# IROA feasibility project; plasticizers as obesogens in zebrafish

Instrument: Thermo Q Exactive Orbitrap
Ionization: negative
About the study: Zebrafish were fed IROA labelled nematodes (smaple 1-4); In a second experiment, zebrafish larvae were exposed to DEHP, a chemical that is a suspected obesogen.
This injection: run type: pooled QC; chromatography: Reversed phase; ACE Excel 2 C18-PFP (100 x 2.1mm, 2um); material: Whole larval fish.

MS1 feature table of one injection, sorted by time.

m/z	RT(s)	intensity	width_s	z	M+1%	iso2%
395.131	612	1.7e5	2	1	16	-
389.114	612	1.7e5	2	1	17	-
295.131	613	2.5e5	2	1	15	31
317.112	613	1.1e5	2	1	17	37
541.301	613	9.0e4	2	1	29	-
359.080	613	8.9e4	2	1	25	-
285.135	613	1.1e5	2	1	16	-
92.025	613	7.2e4	2	-	-	-
241.054	614	2.5e5	2	1	10	4
215.128	614	7.8e4	3	1	11	-
227.129	615	2.1e5	2	1	12	-
92.025	615	6.6e4	3	-	-	-
613.358	615	1.8e5	2	1	35	9
257.139	615	1.4e5	2	1	13	-
347.243	615	9.4e4	2	1	19	-
333.206	616	2.3e5	2	1	23	3
159.102	616	3.4e5	5	1	9	-
345.155	616	1.9e5	2	1	19	-
313.165	616	7.6e4	3	1	16	-
464.303	617	8.7e4	2	1	28	-
138.020	617	2.0e5	3	1	6	-
309.102	617	3.1e5	2	1	15	4
213.114	617	2.4e5	3	1	13	-
327.143	617	1.6e5	2	1	17	-
89.024	617	1.0e5	4	-	-	-
528.265	618	3.7e5	2	1	31	9
112.999	618	6.6e4	22	-	-	-
89.024	619	9.2e4	1	-	-	-
185.118	619	1.3e5	3	1	11	-
417.213	620	1.5e5	2	1	23	-
455.155	620	1.4e5	3	1	24	4
89.024	620	1.1e5	5	-	-	-
183.103	621	1.2e5	3	1	11	-
248.960	621	1.0e5	24	1	7	-
345.227	621	6.7e4	2	1	19	-
177.055	621	1.1e5	2	1	10	-
327.143	621	1.2e5	2	1	16	-
550.244	622	7.1e4	2	1	30	8
92.025	622	7.6e4	9	-	-	-
303.181	622	3.2e5	2	1	19	2
399.162	623	7.0e4	2	1	20	-
173.118	623	8.9e4	3	1	11	-
367.137	623	2.0e5	2	1	17	-
287.151	623	7.7e4	3	1	16	-
371.190	623	3.9e5	2	1	23	5
464.303	623	1.1e5	2	1	28	6
375.166	624	1.6e5	2	1	22	-
129.976	624	7.0e4	24	-	-	-
333.206	624	6.5e4	2	1	22	-
193.087	624	9.5e4	2	1	12	-
112.989	624	6.4e4	2	-	-	-
180.973	625	1.5e5	24	1	5	-
89.024	625	1.0e5	5	-	-	-
511.290	625	4.5e5	2	1	32	6
421.059	626	1.7e5	3	1	19	6
211.098	626	9.3e4	3	1	12	-
199.097	626	1.1e5	4	-	-	-
248.129	627	3.8e5	2	1	15	-
299.080	627	3.1e5	2	1	16	-
223.097	627	2.9e5	2	1	13	-
305.098	627	2.5e5	2	1	14	-
313.105	627	7.6e4	2	-	-	-
273.087	627	6.5e4	2	-	-	-
453.246	627	2.7e5	2	1	30	-
251.105	627	1.4e5	2	1	10	33
475.229	627	1.4e5	1	1	24	-
197.118	627	1.3e5	2	1	7	-
469.212	627	9.0e4	1	1	23	-
215.457	627	1.4e5	2	-	-	-
214.805	627	7.8e4	2	-	-	-
605.277	628	1.7e5	2	1	37	8
214.795	628	1.0e5	2	-	-	-
225.076	628	7.2e4	2	-	-	-
160.842	628	1.3e5	2	-	-	-
162.839	628	1.2e5	2	-	-	-
832.470	628	8.6e4	2	1	65	-
370.156	628	2.4e5	2	1	14	-
757.306	628	1.6e5	2	1	41	27
469.228	628	9.2e4	2	1	22	-
378.102	628	7.5e4	2	1	27	-
532.289	628	6.7e4	2	1	26	-
452.136	628	6.4e4	2	-	-	-
735.323	628	2.4e5	2	1	43	19
96.960	628	1.2e5	3	-	-	-
497.118	628	1.1e5	2	1	27	-
503.132	629	1.0e5	2	1	22	-
425.116	629	9.6e4	3	-	-	-
439.246	629	7.6e4	2	1	20	30
287.151	629	3.5e5	2	1	16	-
449.277	629	1.7e5	2	1	23	-
295.117	630	2.7e5	2	1	15	-
253.108	630	2.1e5	2	1	14	-
171.103	630	4.5e5	2	1	11	-
239.091	630	8.9e4	2	1	11	-
259.155	631	1.3e5	3	1	14	-
201.150	631	1.2e5	2	1	12	-
89.024	632	9.9e4	3	1	3	-
627.375	632	9.4e4	3	-	-	-
157.087	632	1.0e5	7	-	-	-
113.989	632	8.7e4	130	-	-	-
239.129	632	4.3e5	3	1	14	2
287.139	633	1.5e5	2	1	20	-
329.233	633	1.2e5	3	1	20	-
298.177	633	9.4e4	3	-	-	-
332.113	633	9.2e4	2	-	-	-
130.066	633	8.3e4	2	1	12	-
204.067	633	3.2e5	2	1	12	-
181.087	633	2.0e5	4	1	11	-
89.024	633	9.7e4	3	-	-	-
333.121	633	6.8e4	2	1	30	-
498.291	633	4.4e5	2	1	29	8
165.092	633	9.0e4	3	1	12	-
173.118	634	1.5e5	3	1	11	-
624.338	634	1.3e5	3	1	31	7
299.149	634	8.3e4	3	1	18	-
310.164	635	1.4e5	2	1	19	-
92.025	635	8.4e4	9	-	-	-
185.118	636	7.1e4	3	1	13	-
146.939	636	1.1e5	16	-	-	-
180.973	636	1.6e5	15	-	-	-
449.277	636	1.6e5	2	1	26	5
89.024	637	9.6e4	2	-	-	-
210.040	637	6.4e4	3	-	-	-
359.207	637	7.6e4	5	1	21	-
183.103	637	7.0e4	7	1	14	-
287.151	637	2.5e5	2	1	15	-
339.142	637	6.6e4	2	1	19	-
241.144	638	2.5e5	2	1	14	-
199.097	638	1.5e5	2	1	12	-
427.133	638	6.2e4	3	1	25	44
505.151	638	8.0e4	2	1	25	-
225.150	638	4.1e5	2	1	15	1
431.228	638	1.6e5	2	1	21	5
345.156	638	9.4e4	3	1	17	-
89.024	638	9.4e4	2	-	-	-
446.292	638	7.3e4	2	1	28	-
169.087	639	7.8e4	3	1	14	-
516.294	639	8.2e4	2	1	31	7
236.129	640	7.7e4	2	1	15	-
381.154	640	1.1e5	2	1	20	-
259.191	640	6.7e4	2	1	16	-
190.928	641	1.3e5	42	-	-	-
335.124	641	9.4e4	2	1	19	-
102.956	641	1.7e5	15	-	-	-
254.094	641	1.6e5	2	1	13	-
265.131	641	1.0e5	2	-	-	-
248.960	642	1.1e5	15	1	6	-
129.976	642	8.4e4	16	-	-	-
471.240	642	1.3e5	2	1	30	10
104.954	642	6.8e4	15	-	-	-
182.118	642	3.1e5	2	1	10	-
89.024	643	1.1e5	7	-	-	-
92.025	643	8.3e4	8	-	-	-
399.222	643	7.3e4	2	1	19	-
425.177	643	7.0e4	3	1	20	-
254.623	643	4.4e5	2	2	28	-
317.176	644	1.6e5	2	-	-	-
319.177	644	1.2e5	2	-	-	-
404.132	644	7.0e4	3	-	-	-
373.094	644	6.5e4	3	-	-	-
431.228	644	3.2e5	2	1	27	-
637.321	644	1.9e5	3	1	35	-
371.146	644	1.2e5	3	1	21	-
125.097	644	3.1e5	2	1	8	-
227.129	644	2.0e5	2	-	-	-
631.298	644	1.5e5	2	1	36	-
274.150	644	9.7e4	2	2	22	-
271.155	645	2.1e5	2	1	18	-
71.049	645	1.0e5	2	-	-	-
403.128	645	3.2e5	3	-	-	-
381.153	645	3.0e5	2	1	26	-
272.693	645	1.7e5	2	-	-	-
358.148	645	1.6e5	3	-	-	-
865.486	645	9.0e4	2	-	-	-
272.708	645	1.2e5	2	-	-	-
187.097	645	1.1e5	5	-	-	-
409.144	645	3.0e5	4	-	-	-
465.249	645	2.9e5	2	1	32	-
222.113	645	2.6e5	2	1	15	-
187.134	645	1.1e5	2	1	22	-
241.072	646	1.2e5	7	-	-	-
287.151	646	2.8e5	3	1	15	-
499.290	646	2.7e5	2	1	28	6
417.213	646	1.0e5	2	1	16	-
225.150	646	7.2e4	2	-	-	-
399.221	646	1.3e5	3	1	25	7
199.097	647	1.1e5	2	1	11	-
209.082	647	9.9e4	2	1	14	-
158.979	647	7.0e4	40	-	-	-
104.954	647	6.5e4	7	-	-	-
180.973	647	1.6e5	7	-	-	-
248.960	648	1.2e5	6	-	-	-
329.196	648	1.0e5	3	1	18	-
129.976	648	8.4e4	7	-	-	-
427.214	648	2.8e5	2	1	26	9
164.927	648	1.1e5	7	-	-	-
146.961	648	8.0e4	40	-	-	-
242.943	649	1.8e5	7	1	5	-
112.989	649	6.2e4	5	-	-	-
245.081	649	7.4e4	4	1	19	-
465.248	650	3.7e5	2	1	27	4
341.157	650	2.6e5	2	1	18	-
497.276	651	9.9e4	2	1	33	-
89.024	651	9.4e4	7	-	-	-
417.213	651	6.6e4	3	1	23	-
437.054	652	1.5e5	2	1	23	-
241.145	652	9.0e4	4	-	-	-
301.166	652	3.2e5	3	1	17	-
294.620	652	1.3e5	2	2	34	-
204.067	652	4.2e5	2	1	14	-
381.154	652	3.4e5	2	1	18	3
315.117	652	1.4e5	4	-	-	-
399.222	653	1.2e5	3	1	26	-
229.145	653	1.3e5	3	-	-	-
156.269	653	1.2e5	2	-	-	-
333.145	653	1.1e5	2	1	25	-
229.061	653	1.1e5	2	-	-	-
328.116	653	9.6e4	2	-	-	-
313.120	653	8.8e4	2	-	-	-
112.999	653	6.4e4	16	-	-	-
288.099	653	3.3e5	3	1	14	34
360.098	653	2.6e5	3	1	16	-
157.064	653	1.9e5	2	-	-	-
736.402	653	1.7e5	2	1	44	8
303.134	653	1.7e5	2	1	19	-
156.273	653	7.9e4	2	-	-	-
428.086	653	6.6e4	3	-	-	-
84.081	653	1.3e5	2	-	-	-
443.157	653	1.2e5	2	1	25	-
266.116	653	1.0e5	2	-	-	-
276.145	653	1.0e5	3	-	-	-
199.097	653	4.4e5	2	1	9	-
551.255	653	1.4e5	2	-	-	-
326.127	653	7.9e4	3	-	-	-
366.115	654	2.8e5	4	1	17	-
251.128	654	2.0e5	2	1	16	-
155.862	654	9.4e4	2	-	-	-
427.213	654	7.2e4	4	1	31	-
341.157	654	1.2e5	2	1	19	-
92.025	655	8.5e4	13	-	-	-
257.139	656	6.2e4	3	1	15	-
331.176	656	1.2e5	2	1	18	-
248.960	656	1.1e5	30	-	-	-
443.158	657	1.5e5	3	1	23	5
448.307	657	8.6e4	3	1	31	-
196.025	657	7.4e4	14	-	-	-
509.274	658	6.7e4	2	1	28	-
180.973	658	1.6e5	30	-	-	-
397.221	658	1.3e5	2	1	23	-
493.245	658	1.5e5	2	1	28	8
495.298	658	1.1e5	2	1	35	9
556.323	658	3.4e5	2	1	29	7
248.080	659	3.4e5	15	2	27	-
301.166	659	7.3e4	2	-	-	-
112.989	659	6.8e4	13	-	-	-
313.165	659	9.6e4	3	1	21	-
445.244	660	1.4e5	2	1	25	7
251.126	660	2.1e5	2	1	14	-
395.168	660	1.4e5	2	1	21	-
155.071	660	1.0e5	3	1	9	-
255.630	661	1.5e5	2	2	35	-
539.249	661	1.3e5	2	1	36	8
534.251	661	7.8e4	2	1	28	10
307.079	661	4.0e5	2	1	13	3
261.075	661	2.7e5	2	1	13	-
195.103	661	1.4e5	2	1	12	-
329.062	661	1.1e5	2	1	13	-
323.046	661	7.8e4	2	1	16	-
297.051	662	6.5e4	2	1	16	34
83.025	662	8.6e4	9	-	-	-
446.293	662	4.4e5	2	1	30	6
301.166	662	6.9e4	2	1	15	-
129.976	663	8.8e4	30	-	-	-
263.129	664	1.5e5	2	1	17	-
183.103	664	6.6e4	3	-	-	-
397.221	665	1.2e5	3	1	18	-
331.176	665	8.8e4	2	1	19	-
341.195	665	2.8e5	2	1	22	-
367.157	666	1.0e5	2	1	21	7
309.132	666	1.2e5	2	1	18	-
449.277	666	1.0e5	4	-	-	-
201.150	666	2.4e5	2	1	11	-
112.999	666	6.3e4	14	-	-	-
395.168	666	2.2e5	5	1	22	4
199.134	666	6.2e4	2	1	12	-
89.024	667	9.5e4	8	-	-	-
285.170	667	1.2e5	2	1	19	-
273.171	667	6.6e4	5	1	16	-
83.025	668	7.9e4	17	-	-	-
213.149	668	1.5e5	3	1	13	-
265.145	668	3.0e5	2	1	16	2
253.144	669	1.4e5	5	1	15	-
462.176	670	6.8e4	3	1	27	-
191.071	670	1.1e5	2	1	13	-
223.028	670	1.0e5	3	-	-	-
104.954	670	6.9e4	30	-	-	-
453.287	670	1.7e5	2	1	26	5
381.154	670	1.6e5	3	1	24	-
240.059	670	1.6e5	3	-	-	-
241.056	670	8.6e4	3	1	14	-
407.279	670	2.0e5	2	1	28	5
288.146	671	3.3e5	2	1	14	2
243.160	671	9.9e4	2	1	12	-
280.124	671	7.9e4	3	2	34	-
214.072	671	1.9e5	3	1	8	-
417.213	672	1.4e5	2	1	20	-
140.986	672	7.0e4	40	-	-	-
445.244	672	6.8e4	2	1	22	-
255.160	672	7.2e4	3	1	18	-
237.075	673	7.7e4	3	1	24	-
299.186	673	9.5e4	3	1	18	-
211.134	673	8.7e4	3	1	13	-
89.024	674	8.6e4	4	-	-	-
190.928	674	1.5e5	40	-	-	-
369.174	675	3.5e5	3	1	21	6
185.118	675	2.0e5	11	-	-	-
102.956	675	1.8e5	30	-	-	-
355.174	676	2.0e5	2	1	20	-
328.162	676	9.6e4	2	2	41	-
112.999	676	6.4e4	10	-	-	-
315.180	676	4.1e5	3	1	20	3
227.129	677	1.2e5	3	1	15	-
253.144	677	4.7e5	3	1	15	1
251.128	678	1.1e5	3	1	13	-
288.145	678	2.3e5	2	1	17	1
214.072	678	2.1e5	2	1	10	-
171.067	678	1.3e5	3	1	11	-
395.168	678	1.2e5	2	1	21	-
359.208	679	9.3e4	3	1	23	-
287.151	679	7.5e4	2	-	-	-
465.249	679	6.7e4	2	1	29	-
516.294	679	2.4e5	2	1	35	8
89.024	679	8.3e4	7	1	7	-
255.121	679	8.1e4	3	1	14	-
395.190	680	1.5e5	2	1	23	6
188.951	680	1.2e5	3	1	8	74
146.939	680	1.3e5	40	-	-	-
196.134	681	3.5e5	2	1	12	-
481.240	681	1.6e5	2	1	28	6
287.185	682	4.9e5	2	1	18	2
220.942	683	7.8e4	3	1	7	62
89.024	684	9.9e4	7	-	-	-
409.184	684	2.2e5	3	1	20	3
400.097	685	2.4e5	3	1	18	-
619.225	685	1.2e5	3	1	41	-
92.007	685	1.1e5	61	-	-	-
221.082	685	4.3e5	3	1	13	-
324.079	685	1.2e5	3	-	-	-
160.842	685	9.0e4	2	-	-	-
193.058	685	8.4e4	2	-	-	-
162.839	685	7.6e4	3	-	-	-
333.114	686	4.1e5	3	1	21	-
300.101	686	3.0e5	3	1	20	32
190.323	686	2.4e5	3	-	-	-
362.101	686	1.7e5	3	-	-	-
189.774	686	1.5e5	3	-	-	-
349.102	686	1.4e5	4	-	-	-
832.333	686	1.0e5	2	1	33	-
264.571	686	1.0e5	3	-	-	-
98.996	686	7.0e4	2	-	-	-
838.355	686	3.9e5	2	1	45	19
322.082	686	3.8e5	3	-	-	-
394.082	686	2.1e5	3	1	22	-
327.180	686	1.3e5	3	-	-	-
118.066	686	7.0e4	2	-	-	-
91.054	686	4.8e5	3	1	9	-
345.190	686	1.2e5	2	-	-	-
310.129	686	7.4e4	2	-	-	-
106.041	686	1.6e5	1	-	-	-
323.085	686	7.0e4	3	-	-	-
877.364	687	1.7e5	1	1	56	-
315.180	687	1.1e5	2	-	-	-
459.258	687	1.9e5	2	1	28	-
401.111	687	9.2e4	2	-	-	-
916.371	687	7.1e4	2	-	-	-
211.135	687	7.0e4	3	-	-	-
142.066	688	2.9e5	3	1	10	-
186.056	688	2.8e5	2	1	16	-
339.113	688	1.7e5	3	1	21	35
363.090	688	7.8e4	3	-	-	-
955.382	688	7.3e4	2	1	46	-
388.112	688	7.2e4	2	1	14	-
774.432	688	6.4e4	2	1	46	-
100.003	688	6.2e4	2	-	-	-
361.094	688	2.2e5	3	-	-	-
349.140	688	7.1e4	2	-	-	-
92.025	688	9.9e4	29	-	-	-
439.111	688	1.8e5	3	1	21	-
433.094	688	1.4e5	2	1	21	-
201.150	688	7.5e4	2	-	-	-
437.292	688	6.3e4	2	1	21	-
341.195	689	8.5e4	2	1	22	-
183.139	689	8.2e4	2	1	13	-
313.202	689	8.6e4	2	1	19	-
112.989	689	6.4e4	4	-	-	-
83.025	690	7.5e4	24	-	-	-
248.981	690	1.0e5	4	1	5	-
112.998	690	6.4e4	3	-	-	-
265.142	691	8.5e4	2	1	15	-
89.024	691	8.0e4	2	-	-	-
